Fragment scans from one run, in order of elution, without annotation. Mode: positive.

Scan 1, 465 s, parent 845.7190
184.0738 17
787.5935 2
787.6691 100
845.7204 21

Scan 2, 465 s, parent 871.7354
184.0734 15
813.6849 100
871.7391 18

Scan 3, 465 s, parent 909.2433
223.0658 1
266.9999 2
281.0493 4
282.0533 1
297.0851 1
341.0189 3
342.0204 2
355.0716 11
356.0714 8
371.1009 12
372.1021 8
429.0875 5
430.0938 4
445.1224 7
446.1222 6
520.1445 2
850.6691 1
909.2408 100

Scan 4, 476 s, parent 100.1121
53.0425 4
55.0578 100
83.0874 74
100.1141 75

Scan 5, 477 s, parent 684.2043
147.0658 2
207.0327 3
221.0847 6
267.0008 3
281.0519 4
295.1033 2
324.9859 1
341.0188 23
355.0705 15
400.9855 3
429.0891 38
445.1201 1
475.0044 1
489.0556 1
684.2031 100

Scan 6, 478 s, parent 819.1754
184.0737 54
640.5894 10
652.5901 8
760.5876 13
760.6150 8
761.5936 7
764.6011 20
765.5698 7
776.5696 11
776.6100 13
777.6019 15
801.6839 50
802.6985 40
813.6367 7
813.6726 19
813.6948 22
814.6898 59
819.1664 100

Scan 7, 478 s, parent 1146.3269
223.0606 1
267.0007 1
281.0501 4
297.0826 1
341.0184 2
355.0703 13
371.0997 12
415.0370 1
429.0882 10
445.1197 9
503.1059 4
519.1404 2
577.1281 1
835.6459 1
876.6891 1
1095.2611 1
1111.2893 11
1146.3262 100

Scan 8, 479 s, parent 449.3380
59.0627 59
59.0840 5
162.9467 2
350.3407 7
419.3109 7
419.8125 1
420.3226 13
428.8001 6
428.8164 4
449.3378 100

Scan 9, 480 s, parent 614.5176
100.1138 17
281.0139 5
285.2517 4
313.2722 4
314.2726 10
315.2792 10
339.2848 4
340.2952 17
341.2849 4
355.2825 4
453.3994 5
563.3517 4
578.5320 3
579.3867 3
579.5283 100
597.4099 8
597.5438 4
614.5208 83

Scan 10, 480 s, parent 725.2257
59.0649 24
542.4774 7
643.5251 67
725.2357 100

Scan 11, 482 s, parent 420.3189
104.1062 3
149.0301 2
162.9464 15
184.0761 2
222.0282 6
250.2538 2
264.2656 6
264.2772 3
295.2044 2
297.0100 2
301.2050 2
313.0072 4
313.0201 3
325.0412 10
385.2796 2
385.3512 3
411.3158 31
420.3181 100

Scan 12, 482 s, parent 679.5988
59.0633 18
267.2924 1
379.2822 4
380.2768 2
380.2932 2
381.3001 3
382.3085 3
384.3244 3
490.3920 2
562.5781 2
579.5906 2
580.5981 6
602.5159 5
602.5396 2
602.5882 5
603.5881 5
662.5417 2
679.5978 100

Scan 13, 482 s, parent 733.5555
88.1142 10
184.0749 18
185.0743 3
186.0827 1
262.2526 7
264.2685 3
282.2819 2
342.3064 2
548.3444 2
610.5949 6
628.5627 3
628.6058 42
634.6141 2
646.6130 16
675.5221 1
675.5661 1
716.6731 1
733.5569 100

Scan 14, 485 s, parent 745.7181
184.0725 3
262.2529 9
264.2684 9
610.5920 10
628.6026 100
646.6105 35
745.7151 29

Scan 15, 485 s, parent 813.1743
125.0003 2
184.0732 100
185.0746 3
619.6144 2
640.6017 5
641.5953 4
641.6125 2
650.6422 2
753.5846 2
764.5937 13
765.5966 10
794.6906 3
795.6648 3
801.6832 40
802.6863 43

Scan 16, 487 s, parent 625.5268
59.0632 13
340.3657 3
580.5665 3
590.5032 1
607.6146 7
607.6376 3
608.5283 4
625.5291 100

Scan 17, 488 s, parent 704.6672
59.0636 9
184.0745 19
185.0769 3
233.2199 1
262.2529 2
331.2732 1
335.2234 1
369.3494 2
405.2974 1
409.3206 1
605.6127 3
628.6022 2
686.5744 2
686.6280 1
704.6660 100

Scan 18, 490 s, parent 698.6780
59.0637 8
88.0762 5
88.1131 18
161.1340 1
369.3522 14
371.3519 3
383.3227 2
579.5144 2
581.5385 2
593.5837 2
639.4797 2
640.6209 2
663.5705 5
680.6428 1
680.6663 2
681.4783 3
681.5244 1
698.6703 100

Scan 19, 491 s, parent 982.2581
223.0629 1
266.9987 1
281.0513 4
297.0814 1
341.0179 5
355.0697 14
371.1009 16
415.0392 1
429.0898 8
445.1201 12
503.1040 1
519.1356 2
521.1184 1
595.1328 1
982.2553 100

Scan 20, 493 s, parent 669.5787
59.0630 13
369.3513 5
651.6243 7
651.6370 4
669.5740 100

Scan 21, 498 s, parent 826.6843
184.0726 18
654.6201 5
778.6027 15
815.7011 53
816.7013 2
826.6727 100

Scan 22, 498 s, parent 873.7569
184.0736 15
815.7017 100
873.7559 18

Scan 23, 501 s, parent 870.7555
59.0628 2
184.0718 4
264.2696 1
614.6216 1
632.6339 4
650.6340 1
779.6208 1
783.5662 1
794.6855 10
810.6506 1
811.5501 1
812.6166 13
812.6858 3
837.6816 3
838.6915 3
839.6964 1
852.7305 1
870.7493 100

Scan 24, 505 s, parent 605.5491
236.2383 25
237.2403 17
250.2546 10
251.2569 5
252.2684 9
253.2714 7
254.2489 3
255.2484 3
264.2693 100
265.2724 88
279.1128 3
282.2823 14
283.2834 12
335.1763 3
341.3639 3
575.5973 8
587.5945 40

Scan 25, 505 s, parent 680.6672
59.0631 15
264.2685 1
381.3010 5
383.3178 6
407.3177 6
409.3278 2
435.3457 2
463.3756 1
547.4725 2
551.3319 2
575.5022 6
581.6073 3
603.5377 1
604.6009 4
607.3867 3
622.6166 2
663.4544 9
680.6653 100

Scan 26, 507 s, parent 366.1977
84.0855 3
88.1139 45
127.0917 3
139.0101 3
153.0383 3
196.1100 4
201.0440 11
223.1026 10
237.1443 3
265.1314 4
279.0919 100
279.1893 5
283.1724 5
306.1592 3
324.1878 30
349.2293 9

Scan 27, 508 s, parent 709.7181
59.0627 4
88.1135 21
236.2357 8
236.2534 2
254.2491 2
264.2704 3
313.2749 1
496.2747 3
586.5866 1
592.5835 2
594.5587 2
604.6009 40
608.4034 3
610.6072 7
622.6100 16
664.4314 1
664.4608 3
709.7136 100

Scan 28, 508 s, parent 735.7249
88.1130 19
184.0738 5
185.0740 2
262.2540 4
264.2666 3
266.2921 2
280.2667 1
282.2801 6
339.2874 3
612.6146 4
618.6146 10
630.6168 39
636.6301 12
648.6298 15
700.5035 1
718.5345 6
718.7286 2
735.7348 100

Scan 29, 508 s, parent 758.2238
147.0656 2
184.0732 1
207.0316 2
221.0842 5
266.9996 1
281.0513 20
295.1034 1
326.9667 2
341.0184 9
355.0699 7
369.1239 1
415.0368 7
429.0887 11
475.0013 1
503.1076 16
741.1937 1
758.2205 100

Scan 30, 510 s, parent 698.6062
147.1172 3
161.1328 3
189.1662 2
243.2159 2
295.2264 6
367.3302 2
368.1865 2
369.3505 100
662.6381 3
663.5701 9
680.6010 2
680.6542 7
698.6028 91

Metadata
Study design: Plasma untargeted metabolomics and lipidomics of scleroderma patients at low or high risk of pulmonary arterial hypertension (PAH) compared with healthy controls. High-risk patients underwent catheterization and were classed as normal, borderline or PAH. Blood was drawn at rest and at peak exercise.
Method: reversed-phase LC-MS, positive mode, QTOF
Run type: pooled QC
Title: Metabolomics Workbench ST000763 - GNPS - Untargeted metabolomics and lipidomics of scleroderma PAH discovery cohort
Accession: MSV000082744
